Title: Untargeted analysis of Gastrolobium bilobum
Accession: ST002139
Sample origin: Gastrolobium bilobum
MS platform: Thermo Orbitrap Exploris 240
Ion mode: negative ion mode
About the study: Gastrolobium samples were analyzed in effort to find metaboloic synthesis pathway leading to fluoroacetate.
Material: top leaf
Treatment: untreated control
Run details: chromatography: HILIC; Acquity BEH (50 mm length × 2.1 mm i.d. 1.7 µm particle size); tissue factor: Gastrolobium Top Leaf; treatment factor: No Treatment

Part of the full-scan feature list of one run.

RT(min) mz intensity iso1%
1.99 197.963 1.8e5 -
1.99 289.015 1.7e5 -
1.99 337.078 9.9e4 -
1.99 377.086 5.7e4 -
1.99 232.931 6.4e5 16
1.99 189.040 5.1e5 13
1.99 129.019 1.4e5 -
1.99 180.059 1.1e5 -
1.99 261.925 7.9e4 -
1.99 57.976 6.6e4 -
1.99 218.964 6.3e4 -
1.99 111.009 6.2e4 -
1.99 198.039 5.5e4 -
1.99 172.958 5.2e4 -
1.99 279.036 5.2e4 -
1.99 187.942 6.6e5 -
1.99 189.997 4.9e5 5
1.99 163.061 4.4e5 8
1.99 173.006 3.5e5 -
1.99 229.937 3.2e5 -
1.99 135.030 2.6e5 -
1.99 99.009 2.2e5 -
1.99 297.046 1.9e5 -
1.99 305.013 1.7e5 -
1.99 237.025 1.7e5 -
1.99 233.930 1.7e5 -
1.99 233.028 1.7e5 -
1.99 240.994 1.6e5 -
1.99 68.996 1.6e5 -
1.99 274.974 1.5e5 -
1.99 217.033 1.1e5 -
1.99 217.119 1.0e5 -
1.99 130.051 9.9e4 -
1.99 193.035 7.6e4 -
1.99 210.983 7.6e4 -
1.99 163.025 7.2e4 -
1.99 275.981 5.1e4 -
2.00 209.067 4.7e5 -
2.00 234.023 1.0e5 -
2.00 144.030 9.2e4 -
2.00 203.017 5.4e4 -
2.00 93.008 4.9e5 -
2.00 287.052 9.1e4 -
2.00 417.079 8.3e4 -
2.00 367.906 1.7e5 -
2.00 138.860 1.1e5 -
2.00 157.872 8.3e4 -
2.00 100.905 6.1e4 -
2.01 129.976 2.1e5 -
2.01 222.984 1.8e5 -
2.01 307.067 1.4e5 -
2.01 146.966 2.5e5 -
2.01 426.946 6.3e4 -
2.01 258.916 1.4e5 -
2.01 358.958 1.1e5 -
2.01 210.008 9.8e4 -
2.02 201.002 1.2e5 -
2.02 247.960 5.2e4 -
2.02 290.971 1.5e5 -
2.02 319.080 6.8e4 -
2.02 220.008 5.7e4 -
2.02 300.927 5.1e4 -
2.02 329.109 3.4e5 16
2.02 275.054 1.8e5 -
2.02 397.096 1.8e5 -
2.02 346.099 1.3e5 -
2.02 68.996 1.0e5 -
2.02 283.103 8.2e4 -
2.02 184.993 6.2e4 -
2.02 353.070 2.7e5 -
2.02 302.073 2.6e5 -
2.02 345.104 1.9e5 -
2.02 389.130 1.1e5 -
2.02 277.053 8.4e4 -
2.02 373.135 7.5e4 -
2.02 403.067 5.9e4 -
2.03 475.167 2.2e5 -
2.03 226.997 1.6e5 -
2.03 174.077 8.3e4 -
2.03 319.065 3.0e5 -
2.03 305.013 2.5e5 -
2.03 186.038 1.4e5 -
2.03 254.015 1.3e5 -
2.03 349.075 6.2e4 -
2.03 355.009 6.1e4 -
2.03 118.051 2.0e5 -
2.03 365.072 1.3e5 -
2.03 332.096 1.2e5 -
2.03 289.040 7.2e4 -
2.03 249.015 6.8e4 -
2.03 191.067 1.8e5 -
2.03 245.984 1.1e5 -
2.03 231.947 8.6e4 -
2.03 292.950 5.8e4 -
2.03 245.947 5.6e4 -
2.04 304.034 2.5e5 -
2.04 541.076 5.3e4 -
2.04 327.031 3.5e5 -
2.04 288.955 3.4e5 -
2.04 297.083 2.3e5 -
2.04 273.979 1.6e5 -
2.04 358.968 9.5e4 -
2.04 363.091 6.0e4 -
2.04 400.973 5.8e4 -
2.04 273.021 5.3e4 -
2.04 290.952 3.2e5 -
2.04 395.018 1.3e5 -
2.04 230.998 6.2e4 -
2.04 193.060 4.2e5 8
2.04 467.959 7.4e4 -
2.04 421.076 6.0e4 -
2.05 347.060 5.3e5 16
2.05 260.047 1.2e5 -
2.05 230.913 6.9e4 -
2.05 275.017 6.4e4 -
2.05 328.035 6.3e4 -
2.05 254.052 6.5e5 11
2.05 346.978 8.6e4 -
2.05 386.128 8.2e4 -
2.05 463.006 5.8e4 -
2.05 217.083 2.1e5 -
2.05 473.089 1.5e5 -
2.05 399.972 2.3e5 -
2.05 326.081 2.2e5 -
2.05 227.059 1.0e5 -
2.05 68.996 8.3e4 -
2.05 217.992 7.2e4 -
2.05 192.054 6.7e4 -
2.05 369.041 5.7e4 -
2.05 79.018 5.2e4 -
2.06 344.040 5.8e5 -
2.06 191.045 2.2e5 -
2.06 191.067 2.1e5 -
2.06 290.981 1.6e5 -
2.06 536.104 7.5e4 -
2.06 191.047 2.7e5 -
2.06 327.093 1.4e5 -
2.06 192.065 7.0e4 -
2.06 236.830 5.3e4 -
2.06 317.010 1.2e5 -
2.06 327.082 6.8e4 -
2.06 355.046 5.7e5 17
2.07 191.052 5.7e5 -
2.07 448.031 1.7e5 -
2.07 329.990 8.6e4 -
2.07 357.104 1.8e5 -
2.07 146.035 1.1e5 -
2.07 414.011 8.1e4 -
2.07 166.044 6.3e4 -
2.07 59.242 4.8e5 -
2.07 273.942 1.8e5 -
2.08 320.092 5.1e5 -
2.08 52.793 4.2e5 -
2.08 227.937 1.9e5 -
2.08 50.567 1.1e5 -
2.08 68.996 1.0e5 -
2.08 297.029 6.6e4 -
2.08 100.934 5.4e4 -
2.08 175.061 4.3e5 -
2.08 188.942 3.9e5 18
2.08 135.019 2.3e5 -
2.08 185.947 1.9e5 -
2.08 157.931 1.7e5 -
2.08 143.952 1.7e5 -
2.08 175.942 1.5e5 -
2.08 189.940 1.4e5 -
2.08 550.024 1.3e5 -
2.08 436.031 1.2e5 -
2.08 129.936 1.0e5 -
2.08 141.936 8.3e4 -
2.08 52.793 4.8e5 -
2.08 491.162 4.1e5 18
2.08 482.037 3.8e5 26
2.08 521.172 3.2e5 -
2.08 390.870 2.7e5 27
2.08 186.934 2.2e5 -
2.08 249.942 2.1e5 -
2.08 489.146 1.2e5 -
2.08 203.937 1.2e5 -
2.08 551.146 9.0e4 -
2.08 52.904 7.8e4 -
2.08 96.780 6.0e4 -
2.09 299.919 3.7e5 15
2.09 551.183 1.6e5 -
2.09 50.567 1.5e5 -
2.09 642.036 1.4e5 -
2.09 173.009 1.3e5 -
2.09 59.353 1.3e5 -
2.09 441.034 1.3e5 -
2.09 68.996 9.0e4 -
2.09 144.923 6.7e4 -
2.09 729.231 3.3e5 42
2.09 142.945 8.2e4 -
2.09 227.053 6.3e5 -
2.09 401.130 1.5e5 -
2.09 267.953 1.4e5 -
2.09 173.926 1.0e5 -
2.09 400.092 8.6e4 -
2.09 355.125 5.2e4 -
2.10 290.952 2.3e5 -
